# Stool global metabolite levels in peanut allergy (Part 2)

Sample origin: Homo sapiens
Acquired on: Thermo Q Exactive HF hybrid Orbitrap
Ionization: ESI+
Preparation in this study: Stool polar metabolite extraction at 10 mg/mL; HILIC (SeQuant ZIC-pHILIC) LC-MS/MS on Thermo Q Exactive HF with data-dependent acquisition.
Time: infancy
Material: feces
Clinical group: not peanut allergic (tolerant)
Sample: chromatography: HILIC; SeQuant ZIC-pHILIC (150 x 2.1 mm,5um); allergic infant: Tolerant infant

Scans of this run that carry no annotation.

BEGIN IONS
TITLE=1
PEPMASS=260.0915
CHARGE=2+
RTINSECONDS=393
260.0915 75
243.1339 16
242.1503 28
197.1284 14
165.0548 48
147.0765 4
147.0441 15
143.0819 3
132.1022 6
129.0661 3
123.0444 28
119.0494 18
105.0452 3
101.0716 3
96.0450 100
95.0498 34
91.0550 12
86.0973 10
84.0452 14
83.0611 6
56.0503 3
END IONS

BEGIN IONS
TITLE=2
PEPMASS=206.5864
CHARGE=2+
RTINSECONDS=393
300.3658 6
258.0520 11
184.0711 7
184.0549 5
180.0409 17
175.0518 100
170.0641 13
159.5309 18
157.0501 19
157.0244 6
125.0060 29
120.0462 52
107.8723 4
95.0498 21
94.0420 36
92.5439 7
86.5339 4
86.3575 5
86.3513 4
81.0343 7
79.1593 4
60.0040 5
END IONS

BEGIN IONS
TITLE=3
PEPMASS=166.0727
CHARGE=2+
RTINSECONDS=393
166.0726 100
149.0460 12
142.0613 1
124.0509 8
120.0813 2
110.0715 1
107.0247 1
96.0563 1
94.0406 1
79.0298 1
69.0456 1
67.0299 1
END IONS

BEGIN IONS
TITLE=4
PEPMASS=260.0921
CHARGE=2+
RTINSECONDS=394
260.0916 78
243.1338 13
242.1498 24
197.1282 11
165.0548 44
147.0767 3
147.0442 13
132.1021 6
129.0663 3
123.0443 27
119.0495 18
105.0454 4
103.0549 3
96.0450 100
95.0498 32
91.0548 12
86.0972 10
84.0450 11
83.0614 4
77.0394 2
END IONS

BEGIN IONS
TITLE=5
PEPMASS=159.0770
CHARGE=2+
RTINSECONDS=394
159.0764 88
142.0498 2
141.0658 4
116.0706 4
115.0867 12
114.0552 16
113.0713 65
70.0659 100
END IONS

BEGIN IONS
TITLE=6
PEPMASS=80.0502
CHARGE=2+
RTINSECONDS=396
80.0502 100
53.0395 2
END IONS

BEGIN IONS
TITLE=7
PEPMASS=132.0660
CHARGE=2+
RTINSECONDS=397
154.1930 5
148.9360 6
114.0554 23
110.1521 6
107.8758 5
90.6723 6
90.0556 100
86.5931 6
86.0971 34
86.0609 8
82.7429 7
79.2459 5
79.2011 6
79.1864 8
79.1817 6
79.1575 10
77.9392 6
75.8504 7
72.6992 6
72.0452 25
58.9323 5
54.1262 6
END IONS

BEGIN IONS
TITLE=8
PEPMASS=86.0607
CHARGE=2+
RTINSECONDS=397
99.8280 1
95.5409 1
95.5340 1
86.0608 100
83.2232 1
83.2017 1
79.7376 1
79.6521 1
79.6469 1
79.6268 1
76.3809 1
76.3676 1
76.2962 1
76.2721 1
73.1524 1
73.1480 1
73.1298 1
70.2989 1
70.2699 1
69.0343 7
58.9341 1
54.1255 1
END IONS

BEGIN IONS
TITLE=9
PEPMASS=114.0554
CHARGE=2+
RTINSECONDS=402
114.0555 21
96.0812 9
86.0720 10
79.0549 9
72.0452 100
69.0707 8
68.0503 4
60.0453 11
55.0188 27
END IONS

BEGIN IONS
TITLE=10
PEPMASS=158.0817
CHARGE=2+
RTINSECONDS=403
158.0815 68
143.0732 18
140.0711 4
130.0866 14
112.1126 5
112.0761 100
84.0815 15
84.0453 4
73.0530 2
70.0660 16
70.0408 5
68.0503 7
57.0344 4
56.0503 7
END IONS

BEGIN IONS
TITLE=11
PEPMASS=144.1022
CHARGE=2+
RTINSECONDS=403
144.1020 53
98.0970 100
98.0608 11
81.0706 7
56.0504 6
55.0552 7
END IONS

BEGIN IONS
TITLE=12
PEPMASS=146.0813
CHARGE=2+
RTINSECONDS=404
146.0813 14
100.1127 4
100.0762 100
87.0449 3
86.0607 46
82.0659 14
72.0815 5
56.0506 3
END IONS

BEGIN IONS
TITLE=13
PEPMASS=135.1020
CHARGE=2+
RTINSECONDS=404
132.3318 23
107.8687 22
95.1666 18
94.0421 39
86.3576 21
79.6127 22
76.3927 19
73.0654 100
59.0500 87
54.6434 17
END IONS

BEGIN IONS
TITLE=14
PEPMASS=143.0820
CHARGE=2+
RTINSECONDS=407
143.0818 100
125.0712 62
107.8723 2
104.7078 2
95.0610 45
94.8415 2
86.5042 2
86.3908 2
83.0613 2
82.8503 2
82.7345 1
81.0454 72
79.1040 1
77.9390 2
75.9223 2
70.6929 2
58.9335 2
END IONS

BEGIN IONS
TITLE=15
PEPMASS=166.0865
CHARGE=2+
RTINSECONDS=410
166.0865 8
149.0459 6
149.0242 2
131.0492 3
124.0509 3
120.0811 100
103.0547 16
93.0704 2
79.0550 2
END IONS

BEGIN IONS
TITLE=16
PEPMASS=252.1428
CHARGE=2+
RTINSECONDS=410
338.2320 22
182.6284 100
168.6118 9
162.1125 21
161.6049 38
153.3049 7
148.5959 7
121.7847 6
93.0705 16
91.0547 7
87.3758 6
87.3129 5
85.0291 65
81.0704 16
79.9400 6
79.8345 5
79.0550 16
64.4154 6
60.0816 14
58.9957 6
58.9363 6
55.0551 6
END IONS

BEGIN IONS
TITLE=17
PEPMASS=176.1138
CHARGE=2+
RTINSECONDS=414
176.1134 9
158.0804 12
140.0811 2
130.1227 3
130.0865 22
129.1049 100
112.0761 10
111.0815 17
100.0939 3
98.0781 2
70.0659 5
END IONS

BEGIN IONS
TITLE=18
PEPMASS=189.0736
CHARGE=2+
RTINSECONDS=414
209.2066 1
189.0735 100
147.0767 6
144.0655 1
143.1180 10
143.0814 2
132.1023 8
130.0497 4
129.0663 3
101.0717 3
95.2474 1
90.8679 1
88.0399 1
86.8127 1
86.7828 1
86.0971 8
84.0449 1
83.0613 1
77.9347 1
75.0562 1
72.0813 1
59.0614 1
END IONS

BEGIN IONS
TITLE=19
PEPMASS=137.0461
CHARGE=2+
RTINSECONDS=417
137.0459 100
119.0355 7
110.0353 9
94.0406 4
82.0408 2
55.0300 1
END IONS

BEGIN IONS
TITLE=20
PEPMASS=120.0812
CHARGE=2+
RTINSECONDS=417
120.0811 100
105.0453 2
103.0547 38
102.0557 1
95.0498 3
93.0705 6
91.0551 5
74.0608 2
56.0504 2
53.0395 1
END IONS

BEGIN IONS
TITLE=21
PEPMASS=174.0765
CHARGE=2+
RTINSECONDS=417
174.0763 53
156.1017 8
156.0656 100
156.0115 2
132.0658 4
128.1073 13
128.0708 30
114.0556 8
110.0968 5
110.0604 5
86.0606 4
84.0451 35
82.0659 28
70.0659 7
END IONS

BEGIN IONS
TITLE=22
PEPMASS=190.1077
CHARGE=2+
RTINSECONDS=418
190.1092 17
149.0236 2
144.1020 100
116.0715 2
98.0970 4
95.0611 5
88.0402 10
80.0297 2
END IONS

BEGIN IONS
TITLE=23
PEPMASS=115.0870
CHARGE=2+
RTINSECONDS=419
115.0870 25
97.0766 6
73.0485 3
72.0452 2
70.0660 100
END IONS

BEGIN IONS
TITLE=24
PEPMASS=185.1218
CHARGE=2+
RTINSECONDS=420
168.0949 100
167.0805 4
150.0847 16
144.1018 23
132.0738 21
120.0739 18
119.0708 3
103.0331 35
102.0639 4
100.9471 4
98.0971 16
94.0586 17
93.0552 15
87.6406 3
86.3640 4
80.2126 3
80.1818 4
76.0481 31
75.0449 37
58.0377 22
57.0344 24
55.0551 12
END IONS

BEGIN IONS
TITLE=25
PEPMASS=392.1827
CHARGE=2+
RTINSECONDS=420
392.1850 3
227.1029 49
209.0922 3
166.0865 100
120.0812 70
116.0710 10
103.0548 14
93.0705 3
84.0452 12
70.0660 13
END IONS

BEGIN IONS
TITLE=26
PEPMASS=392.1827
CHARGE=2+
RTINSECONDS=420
392.1856 4
227.1029 51
209.0925 3
166.0865 100
120.0812 67
116.0711 10
103.0548 15
93.0706 3
84.0452 10
70.0660 12
END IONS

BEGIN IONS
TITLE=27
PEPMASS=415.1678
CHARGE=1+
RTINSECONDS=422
189.1233 3
189.0736 100
END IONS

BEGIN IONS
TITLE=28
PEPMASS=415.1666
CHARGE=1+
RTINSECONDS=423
189.1230 2
189.0736 100
END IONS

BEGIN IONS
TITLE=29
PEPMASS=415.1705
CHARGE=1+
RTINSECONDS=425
189.1234 2
189.0736 100
END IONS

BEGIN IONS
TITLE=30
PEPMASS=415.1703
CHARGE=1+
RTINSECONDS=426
189.0736 100
END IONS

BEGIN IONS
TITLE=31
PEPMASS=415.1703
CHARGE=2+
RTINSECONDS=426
300.3198 2
189.0736 100
END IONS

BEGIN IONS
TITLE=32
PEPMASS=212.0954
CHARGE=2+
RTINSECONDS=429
212.0952 100
194.0810 1
184.1079 1
168.1134 2
168.0682 1
166.0977 11
159.0653 1
145.0499 2
127.0390 2
123.0113 3
109.0640 2
95.0610 6
90.0922 3
88.0761 1
86.0606 1
83.0611 4
82.0532 1
72.0816 4
70.0659 1
68.0502 1
59.0499 1
58.0660 5
END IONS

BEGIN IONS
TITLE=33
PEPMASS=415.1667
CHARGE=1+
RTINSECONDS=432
189.0735 100
END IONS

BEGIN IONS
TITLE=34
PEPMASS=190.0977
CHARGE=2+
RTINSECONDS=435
190.0976 65
172.0968 4
144.1021 100
116.0711 3
98.0972 6
96.0450 26
95.0610 68
88.0399 8
69.0707 4
68.0503 12
56.0504 3
END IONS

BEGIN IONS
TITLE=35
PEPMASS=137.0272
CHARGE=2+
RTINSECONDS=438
119.0356 86
110.0353 100
94.0406 52
82.0407 25
73.0293 10
67.0300 6
55.0300 15
55.0188 9
END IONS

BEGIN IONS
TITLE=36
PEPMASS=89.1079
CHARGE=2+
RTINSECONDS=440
72.0816 100
72.0451 2
END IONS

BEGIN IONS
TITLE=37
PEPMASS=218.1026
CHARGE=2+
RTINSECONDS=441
218.1022 100
200.0917 56
182.0818 12
174.1027 2
172.0968 6
170.0819 3
156.1024 3
154.0865 3
145.0849 5
130.0503 2
112.0762 3
110.0608 2
108.0815 6
97.0290 2
95.3378 2
94.0658 3
86.8634 2
84.0451 3
82.0658 5
79.4767 2
74.0608 10
57.0346 2
END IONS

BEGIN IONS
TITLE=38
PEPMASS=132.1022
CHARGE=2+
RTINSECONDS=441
132.1022 12
115.0392 9
114.0553 24
97.0292 5
96.0450 21
86.6736 2
86.0971 100
86.0607 4
84.0450 8
72.0451 6
71.0499 2
71.0135 6
69.0342 5
68.0503 9
55.0187 2
END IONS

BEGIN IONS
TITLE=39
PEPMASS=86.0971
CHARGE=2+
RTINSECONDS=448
94.9801 4
90.7843 4
86.0971 100
82.8608 4
82.7799 4
79.5615 4
79.3269 5
79.3199 4
79.2984 4
79.2930 5
79.2536 5
79.2481 4
77.9429 5
75.9815 4
75.9191 4
72.8499 3
70.0714 3
64.4140 5
62.2657 4
54.8250 4
53.9433 4
50.0711 3
END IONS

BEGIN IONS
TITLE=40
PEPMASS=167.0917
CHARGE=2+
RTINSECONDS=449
167.0928 6
149.0812 5
131.0707 8
121.0847 10
121.0321 37
119.0709 13
103.0395 43
101.0604 8
93.0553 23
87.0447 11
85.0291 7
75.0448 100
65.0065 16
59.0499 3
57.0344 91
END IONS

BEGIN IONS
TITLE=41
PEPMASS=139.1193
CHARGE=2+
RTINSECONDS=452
139.1189 5
122.0717 3
92.1109 100
81.0453 7
END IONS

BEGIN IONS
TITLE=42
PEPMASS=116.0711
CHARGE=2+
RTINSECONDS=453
116.0710 42
98.0604 6
70.0659 100
END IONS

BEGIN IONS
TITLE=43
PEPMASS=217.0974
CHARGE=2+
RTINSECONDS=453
217.0971 16
154.1221 8
144.0809 100
143.0733 5
116.0712 4
84.0815 10
74.0245 4
70.0658 5
END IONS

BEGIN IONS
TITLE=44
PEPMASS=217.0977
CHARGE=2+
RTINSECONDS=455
217.0977 15
200.0750 3
171.0924 2
154.1225 7
144.0809 100
143.0731 4
130.0660 2
117.0706 3
116.0708 4
84.0814 8
74.0610 2
74.0247 3
70.0661 3
END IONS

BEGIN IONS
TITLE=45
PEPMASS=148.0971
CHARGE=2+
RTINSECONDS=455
148.0968 42
137.4440 5
131.0714 7
123.0408 5
107.8722 6
106.0868 8
95.4549 6
88.0764 83
86.3594 6
83.1761 5
83.1471 6
79.5719 8
79.5663 7
79.5537 5
79.5224 7
77.9386 5
76.2175 5
73.0753 5
71.0499 100
70.0660 29
60.0453 9
58.9330 5
END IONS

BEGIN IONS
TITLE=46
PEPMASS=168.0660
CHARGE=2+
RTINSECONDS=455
168.0655 100
153.3477 1
140.0703 1
131.4676 1
123.0679 1
122.0602 2
121.7782 1
107.8745 1
96.0450 31
95.8281 1
91.4617 1
87.3148 1
86.3582 1
83.4718 1
79.9191 1
79.8937 1
79.8878 1
79.8823 1
76.5198 1
73.3971 1
73.3649 1
68.0504 2
END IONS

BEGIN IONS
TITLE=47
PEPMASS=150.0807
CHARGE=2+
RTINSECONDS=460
160.0546 10
155.0665 3
153.0367 4
150.0777 81
138.0919 3
133.0512 4
127.5523 10
125.0059 100
120.0453 13
117.0491 3
110.0607 4
105.7114 3
95.0498 73
94.0420 11
87.4946 3
81.0343 38
80.0005 3
79.9152 3
79.0188 4
76.6999 3
76.6785 3
73.4866 3
END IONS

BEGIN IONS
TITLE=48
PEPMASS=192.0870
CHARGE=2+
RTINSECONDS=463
192.0872 49
174.1124 2
174.0765 31
150.0762 21
146.0813 18
132.0658 81
128.0708 15
114.0557 14
107.8713 2
104.0709 9
86.0608 100
77.9379 3
58.0296 7
56.0504 8
54.1233 2
END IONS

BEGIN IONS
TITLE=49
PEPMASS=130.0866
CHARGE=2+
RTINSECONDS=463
130.0865 44
84.0815 100
84.0452 5
END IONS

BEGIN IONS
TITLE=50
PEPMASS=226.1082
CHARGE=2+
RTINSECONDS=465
226.1075 100
180.1018 7
112.0399 2
96.0450 24
85.0655 7
71.0499 1
68.0504 1
67.0551 6
57.0708 2
57.0345 1
END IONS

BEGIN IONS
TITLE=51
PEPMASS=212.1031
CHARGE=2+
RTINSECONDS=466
184.1073 26
168.0685 21
123.0113 60
90.0920 56
88.0761 24
72.0816 76
70.0658 31
58.0661 100
END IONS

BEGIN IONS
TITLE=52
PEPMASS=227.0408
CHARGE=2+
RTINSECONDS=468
209.0923 15
181.0973 18
116.0710 100
84.0451 59
70.0660 47
56.0504 5
END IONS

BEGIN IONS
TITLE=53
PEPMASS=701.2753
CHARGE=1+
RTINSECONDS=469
475.1805 81
249.0848 100
END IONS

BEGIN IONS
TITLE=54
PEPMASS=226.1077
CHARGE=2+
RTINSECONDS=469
226.1075 100
180.1019 7
96.0450 24
85.0655 6
71.0500 1
68.0504 1
67.0550 6
57.0707 2
END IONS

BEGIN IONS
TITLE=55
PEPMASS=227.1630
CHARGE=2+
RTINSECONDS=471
209.0922 14
181.0973 18
116.0710 100
84.0451 64
70.0659 50
56.0504 6
END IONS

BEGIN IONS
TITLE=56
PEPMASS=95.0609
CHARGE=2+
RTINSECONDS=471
107.8690 1
95.0610 100
86.8995 1
86.8825 1
86.8564 1
79.5919 1
79.5718 1
79.5661 1
79.5519 1
79.4942 1
79.4709 1
79.3898 1
68.0503 17
67.0424 1
END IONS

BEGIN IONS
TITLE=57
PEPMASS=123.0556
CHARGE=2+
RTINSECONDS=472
123.0556 92
95.0610 46
81.0455 100
68.0503 5
END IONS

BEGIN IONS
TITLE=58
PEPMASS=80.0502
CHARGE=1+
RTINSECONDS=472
80.0503 100
53.0395 2
END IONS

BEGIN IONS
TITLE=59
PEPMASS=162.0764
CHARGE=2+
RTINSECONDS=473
162.0766 19
145.0501 4
144.0657 32
130.0501 16
120.0658 5
116.1072 11
116.0710 100
102.0555 12
98.0606 32
86.0607 5
84.0451 34
74.0610 4
70.0659 14
56.0504 15
END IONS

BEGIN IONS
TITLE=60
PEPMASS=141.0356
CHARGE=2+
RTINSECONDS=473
123.0556 100
95.0610 18
81.0454 41
68.0502 2
END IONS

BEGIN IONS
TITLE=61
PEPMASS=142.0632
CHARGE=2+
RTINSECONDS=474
124.0594 100
96.0643 17
95.0610 5
82.0487 35
82.0430 6
81.0455 18
69.0536 2
END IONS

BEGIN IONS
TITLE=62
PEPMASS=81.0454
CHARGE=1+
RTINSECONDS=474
81.0456 100
58.9323 1
54.0347 32
53.0395 4
52.0191 1
END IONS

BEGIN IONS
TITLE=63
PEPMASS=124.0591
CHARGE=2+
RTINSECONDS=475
124.0594 100
96.0643 41
95.0609 8
82.0487 73
82.0428 13
81.0455 38
69.0537 4
68.0505 2
END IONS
